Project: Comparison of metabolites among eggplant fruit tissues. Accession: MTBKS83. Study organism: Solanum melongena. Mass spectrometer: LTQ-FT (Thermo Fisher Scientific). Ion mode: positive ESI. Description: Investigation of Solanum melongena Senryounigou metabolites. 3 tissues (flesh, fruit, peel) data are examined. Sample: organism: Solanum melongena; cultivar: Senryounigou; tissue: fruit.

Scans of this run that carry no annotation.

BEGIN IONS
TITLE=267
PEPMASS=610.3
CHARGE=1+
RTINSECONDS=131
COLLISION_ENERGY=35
174.2 30
195.1 185
196.0 21
224.3 35
236.2 84
336.3 24
348.3 28
365.4 84
366.3 39
368.4 111
380.3 27
395.5 52
397.3 999
398.3 281
399.4 42
413.4 30
434.3 29
435.6 39
436.4 136
437.2 43
448.3 903
449.3 294
450.2 33
577.3 240
578.4 115
579.4 23
592.5 33
END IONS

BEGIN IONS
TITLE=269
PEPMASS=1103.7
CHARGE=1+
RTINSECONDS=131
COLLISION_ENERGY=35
339.3 88
485.5 173
486.4 170
487.3 47
536.5 40
598.3 48
607.4 97
608.4 43
632.5 33
647.3 178
648.3 70
665.3 999
666.3 505
667.5 51
745.4 64
834.4 57
859.7 36
874.0 56
891.4 44
892.5 138
893.5 127
894.5 47
988.7 33
1043.5 426
1044.5 262
1045.6 83
1083.7 288
1084.7 171
END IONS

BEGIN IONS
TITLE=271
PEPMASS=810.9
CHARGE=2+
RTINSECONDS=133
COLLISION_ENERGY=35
308.3 30
456.2 22
538.4 22
666.1 171
667.0 30
679.9 359
680.6 341
681.6 49
722.6 156
723.5 25
728.1 62
729.1 22
736.7 999
737.5 148
738.1 70
779.9 24
787.9 121
788.6 89
793.2 61
794.0 30
994.6 29
1065.6 99
1066.6 54
1164.7 201
1165.6 104
1166.7 41
1221.6 82
1222.6 72
END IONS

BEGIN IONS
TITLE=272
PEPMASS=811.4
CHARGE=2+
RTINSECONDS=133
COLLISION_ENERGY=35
308.3 30
439.2 29
626.5 22
665.9 90
666.6 89
680.1 499
681.1 145
722.7 175
723.6 27
727.8 49
728.6 36
736.7 999
737.6 233
788.3 158
789.2 34
793.3 87
794.1 52
994.4 31
995.6 22
1065.6 91
1066.6 50
1164.6 204
1165.5 113
1166.6 50
1221.6 75
1222.7 51
END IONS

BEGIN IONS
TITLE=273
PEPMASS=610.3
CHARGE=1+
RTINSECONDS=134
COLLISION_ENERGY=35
174.2 23
195.2 193
224.2 25
236.1 70
336.3 23
348.3 25
349.5 27
365.3 126
366.3 41
368.2 101
369.2 23
395.3 26
396.4 55
397.3 999
398.3 283
399.3 41
404.3 27
434.3 37
436.2 137
437.3 31
448.3 938
449.3 206
450.4 52
577.3 256
578.3 66
579.4 24
592.4 37
593.3 35
END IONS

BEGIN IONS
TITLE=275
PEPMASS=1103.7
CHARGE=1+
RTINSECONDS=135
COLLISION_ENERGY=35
339.3 33
485.4 116
486.4 85
487.4 33
504.3 38
536.4 32
607.4 94
632.1 32
647.4 326
648.5 84
649.5 32
665.3 999
666.3 303
667.4 71
745.5 53
834.4 59
859.3 61
891.7 77
892.5 90
893.4 62
988.7 69
1042.8 33
1043.5 301
1044.6 229
1046.7 46
1083.6 205
1084.8 117
1085.6 46
END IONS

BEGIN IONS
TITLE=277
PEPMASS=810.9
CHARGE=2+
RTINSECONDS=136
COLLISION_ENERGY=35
308.3 44
421.5 37
439.3 49
665.8 149
666.6 174
671.3 35
680.1 880
681.1 175
722.7 210
723.6 47
727.7 87
728.5 40
736.5 999
737.1 884
738.1 75
788.2 248
789.1 78
793.5 80
994.5 84
995.6 41
1065.6 136
1066.7 62
1164.7 279
1165.6 191
1166.6 74
1221.7 115
1222.7 86
1358.8 40
END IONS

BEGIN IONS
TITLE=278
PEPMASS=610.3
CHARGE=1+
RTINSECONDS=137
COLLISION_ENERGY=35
174.2 28
195.1 183
236.3 87
336.4 23
348.2 32
365.3 111
366.2 37
367.6 28
368.2 96
369.2 33
395.4 27
396.3 52
397.3 999
398.4 200
399.3 25
404.3 23
434.2 28
436.2 159
437.2 25
448.3 851
449.4 220
450.4 33
577.3 268
578.4 73
592.4 39
593.3 23
END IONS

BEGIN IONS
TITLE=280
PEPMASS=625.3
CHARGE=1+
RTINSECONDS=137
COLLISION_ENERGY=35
195.2 56
262.4 27
290.5 37
321.3 26
354.7 32
381.4 90
382.3 29
395.4 210
396.4 32
411.4 66
413.3 769
414.4 96
450.5 51
577.7 27
593.4 82
594.3 29
605.1 27
607.3 999
608.4 362
609.3 36
END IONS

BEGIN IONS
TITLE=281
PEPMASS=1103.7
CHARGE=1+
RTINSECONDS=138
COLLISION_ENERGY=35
339.1 57
391.3 23
392.3 22
485.5 101
486.4 49
514.5 32
536.3 52
607.4 90
632.4 38
647.3 128
648.4 44
665.3 999
666.4 220
667.5 79
834.4 40
875.4 41
891.8 28
892.5 126
893.5 86
971.5 21
1043.5 327
1044.6 112
1045.6 51
1073.4 25
1083.7 122
1084.6 133
1085.6 26
1086.8 28
END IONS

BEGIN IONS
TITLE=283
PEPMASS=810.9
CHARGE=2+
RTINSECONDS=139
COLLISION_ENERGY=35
308.3 22
439.1 25
665.9 79
666.6 112
671.5 27
679.9 307
680.6 300
681.6 37
722.4 78
723.1 106
727.7 40
728.5 25
736.7 999
737.6 204
788.2 124
789.1 31
793.7 71
994.5 47
995.4 29
1065.6 59
1066.5 44
1164.6 194
1165.6 94
1166.7 35
1221.6 99
1222.5 57
END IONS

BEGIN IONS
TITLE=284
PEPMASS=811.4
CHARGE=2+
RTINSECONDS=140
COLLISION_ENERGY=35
666.2 159
667.1 40
680.2 543
681.1 87
722.5 89
723.1 76
727.6 48
728.4 27
736.7 999
737.5 151
788.3 156
789.2 50
793.3 78
794.1 54
994.5 57
1065.6 88
1066.6 58
1164.6 162
1165.6 109
1166.7 30
1221.6 70
1222.6 45
1224.7 22
END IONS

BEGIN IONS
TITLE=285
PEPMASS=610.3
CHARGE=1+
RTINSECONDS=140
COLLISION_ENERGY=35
174.1 23
195.1 138
236.3 91
336.1 43
365.2 173
366.3 29
368.3 65
369.3 29
395.4 30
396.6 106
397.3 943
398.3 237
399.4 32
434.2 25
436.2 131
448.3 999
449.3 195
450.3 27
577.3 194
578.4 58
579.4 21
591.4 28
592.5 28
END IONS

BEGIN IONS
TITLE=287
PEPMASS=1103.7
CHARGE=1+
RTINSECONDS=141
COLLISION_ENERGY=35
339.3 33
391.4 30
485.3 96
486.3 180
504.4 54
535.8 27
607.3 88
608.5 48
632.6 27
647.3 191
648.4 72
665.3 999
666.4 316
667.5 82
745.3 43
746.5 43
834.5 77
835.5 30
859.5 53
874.7 30
892.4 133
893.5 67
971.7 29
1043.5 277
1044.5 209
1045.5 72
1083.6 206
1084.7 136
END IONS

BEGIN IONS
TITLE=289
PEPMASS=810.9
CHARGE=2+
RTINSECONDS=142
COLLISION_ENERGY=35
308.3 25
439.3 24
666.1 166
667.1 31
671.2 21
672.0 21
680.1 639
681.1 105
722.5 101
723.1 114
727.8 64
728.5 25
736.7 999
737.5 208
780.3 22
788.3 166
793.4 58
794.1 56
994.5 42
995.5 40
1065.6 73
1066.6 44
1164.5 183
1165.6 126
1166.7 27
1221.6 76
1222.7 65
END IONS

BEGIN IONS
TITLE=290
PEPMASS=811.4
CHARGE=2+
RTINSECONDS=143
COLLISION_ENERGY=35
308.3 31
456.3 27
666.1 190
667.1 30
671.2 24
679.8 366
680.6 280
681.5 61
722.7 147
723.6 24
727.7 71
728.5 24
736.7 999
737.6 205
788.2 163
789.1 50
793.2 47
793.9 43
994.5 44
995.6 29
1065.5 79
1066.7 42
1164.6 210
1165.6 117
1166.6 54
1221.6 87
1222.6 64
1223.6 26
END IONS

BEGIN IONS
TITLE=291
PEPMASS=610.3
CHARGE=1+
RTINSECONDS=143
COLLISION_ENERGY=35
174.2 29
195.1 156
224.2 35
236.3 65
348.5 25
365.3 98
366.3 50
367.5 20
368.2 96
395.4 37
397.3 999
398.3 247
399.3 40
413.4 21
434.4 24
436.2 146
437.2 29
448.3 954
449.3 205
450.4 41
577.3 237
578.4 62
579.3 22
591.4 23
592.3 24
593.3 28
END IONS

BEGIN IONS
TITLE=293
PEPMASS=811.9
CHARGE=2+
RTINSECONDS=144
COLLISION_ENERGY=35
308.4 26
456.3 25
538.6 25
666.2 173
667.3 36
680.1 577
681.0 123
722.7 152
723.6 35
727.7 70
728.5 35
736.7 999
737.6 233
788.2 192
789.2 41
792.8 40
793.7 62
794.6 24
994.5 36
995.6 23
1065.5 84
1066.5 62
1164.6 189
1165.7 98
1166.6 33
1221.6 72
1222.6 48
1223.7 34
END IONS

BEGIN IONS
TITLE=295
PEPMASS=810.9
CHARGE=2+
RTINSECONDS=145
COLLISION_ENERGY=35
308.3 49
456.2 25
538.2 46
658.7 30
665.9 186
666.5 192
671.3 26
680.1 986
681.0 213
722.6 227
727.8 110
736.4 895
737.3 999
764.1 33
788.2 276
789.2 63
793.0 64
793.8 61
994.5 89
1065.5 149
1066.5 113
1164.6 339
1165.6 195
1166.6 57
1167.6 27
1221.7 180
1222.7 113
1223.8 36
END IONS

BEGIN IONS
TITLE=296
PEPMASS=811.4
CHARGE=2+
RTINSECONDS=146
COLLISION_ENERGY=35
666.1 154
667.2 31
680.1 541
681.2 100
722.7 144
723.7 50
728.1 20
736.7 999
737.6 164
738.4 20
788.3 115
792.7 23
793.6 46
995.7 26
1065.6 67
1066.5 40
1164.6 173
1165.5 94
1166.5 43
1221.7 53
1222.6 45
1223.7 21
END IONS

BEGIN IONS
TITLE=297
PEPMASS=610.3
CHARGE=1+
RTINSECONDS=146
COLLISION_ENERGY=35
174.3 31
195.1 168
224.3 24
236.3 56
365.3 109
366.4 37
368.3 82
369.3 22
381.3 21
395.4 28
396.3 45
397.3 999
398.4 235
399.4 29
413.5 23
434.4 30
436.2 130
437.3 20
448.4 985
449.3 206
450.4 45
560.3 25
577.4 249
578.4 79
579.5 27
592.3 30
END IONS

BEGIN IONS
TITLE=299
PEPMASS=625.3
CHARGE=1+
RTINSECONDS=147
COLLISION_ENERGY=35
195.1 49
238.3 46
292.3 26
322.0 21
363.2 32
381.3 52
395.3 200
396.4 69
411.3 49
412.3 51
413.3 562
414.4 112
448.4 35
450.3 30
591.3 28
593.3 184
597.6 27
607.4 999
608.4 404
609.4 25
END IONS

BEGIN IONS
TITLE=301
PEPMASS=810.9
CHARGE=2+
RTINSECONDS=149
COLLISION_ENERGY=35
308.2 20
666.2 227
667.1 42
680.1 595
681.1 135
722.7 158
723.5 34
727.9 67
736.6 999
737.6 180
738.6 24
788.1 184
789.1 50
793.2 88
794.3 40
994.6 47
1065.6 95
1066.6 44
1164.6 211
1165.6 114
1166.7 39
1221.7 114
1222.7 71
1223.8 28
END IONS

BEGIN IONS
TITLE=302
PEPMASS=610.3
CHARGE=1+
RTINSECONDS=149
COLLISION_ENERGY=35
195.2 167
224.3 24
236.2 80
365.2 166
366.3 48
368.3 111
369.3 24
380.2 20
395.5 28
396.6 80
397.3 930
398.2 264
399.3 23
413.4 25
434.4 24
436.2 125
437.3 41
448.3 999
449.2 259
450.3 30
577.3 234
578.4 90
591.4 34
592.4 40
END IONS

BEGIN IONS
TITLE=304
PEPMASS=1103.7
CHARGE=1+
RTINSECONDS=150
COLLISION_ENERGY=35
339.3 37
485.4 155
486.5 76
487.5 41
504.3 75
536.4 43
607.5 42
608.4 40
632.5 38
633.5 33
647.3 191
648.2 95
649.6 37
665.3 999
666.3 390
667.5 129
834.6 75
835.5 62
860.6 31
875.4 33
892.4 150
893.3 42
1043.5 299
1044.5 258
1045.6 33
1083.6 192
1084.7 133
1085.6 78
END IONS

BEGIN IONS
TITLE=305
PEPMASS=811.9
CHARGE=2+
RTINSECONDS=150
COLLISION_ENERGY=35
308.3 40
666.2 135
667.1 31
680.1 491
681.1 80
722.5 56
723.1 75
724.2 21
727.7 66
736.7 999
737.6 171
780.3 22
788.2 173
789.1 37
792.8 23
793.6 68
994.4 29
995.5 21
1065.6 73
1066.6 41
1164.6 144
1165.7 101
1166.7 41
1221.7 52
1222.7 52
END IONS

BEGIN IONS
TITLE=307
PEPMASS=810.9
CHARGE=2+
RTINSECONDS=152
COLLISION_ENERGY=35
538.3 21
666.2 178
667.1 24
672.0 25
680.1 599
681.1 129
682.2 33
714.6 21
722.7 157
723.6 28
727.8 53
728.5 29
736.6 999
737.5 141
738.1 68
788.2 139
793.3 97
794.5 23
994.6 59
995.6 21
1065.6 93
1066.6 67
1164.6 178
1165.7 88
1166.6 32
1221.6 97
1222.7 63
1223.8 24
END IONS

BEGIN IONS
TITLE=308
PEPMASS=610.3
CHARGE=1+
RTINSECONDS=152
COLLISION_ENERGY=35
174.1 41
195.2 155
224.2 21
236.2 86
348.3 32
365.3 136
366.3 60
368.3 102
369.3 23
395.4 45
397.3 999
398.3 235
399.3 25
434.3 24
436.2 120
437.2 28
448.3 912
449.3 226
450.3 39
577.3 233
578.3 89
592.4 29
593.3 24
END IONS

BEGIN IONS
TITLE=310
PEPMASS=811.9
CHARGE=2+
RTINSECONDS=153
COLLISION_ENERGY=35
308.4 39
456.3 33
538.3 30
665.9 168
666.7 96
667.6 34
680.1 937
681.0 206
722.7 261
723.4 30
727.9 88
736.4 999
737.0 725
737.6 323
788.2 206
789.2 49
792.9 47
793.5 84
994.5 49
995.4 36
1065.6 147
1066.5 61
1067.5 34
1164.6 284
1165.7 167
1166.7 58
1221.7 97
1222.5 80
END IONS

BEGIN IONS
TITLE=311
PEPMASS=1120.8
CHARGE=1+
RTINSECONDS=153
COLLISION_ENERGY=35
339.4 68
485.4 82
570.6 304
625.5 48
647.3 99
648.3 90
651.2 76
665.5 771
666.4 503
809.2 61
822.4 79
861.6 50
875.6 125
893.7 220
1010.9 107
1011.6 37
1026.4 71
1043.5 49
1044.5 750
1074.8 55
1078.7 162
1084.8 265
1088.9 59
1093.5 54
1094.1 46
1095.0 39
1101.7 350
1102.5 999
END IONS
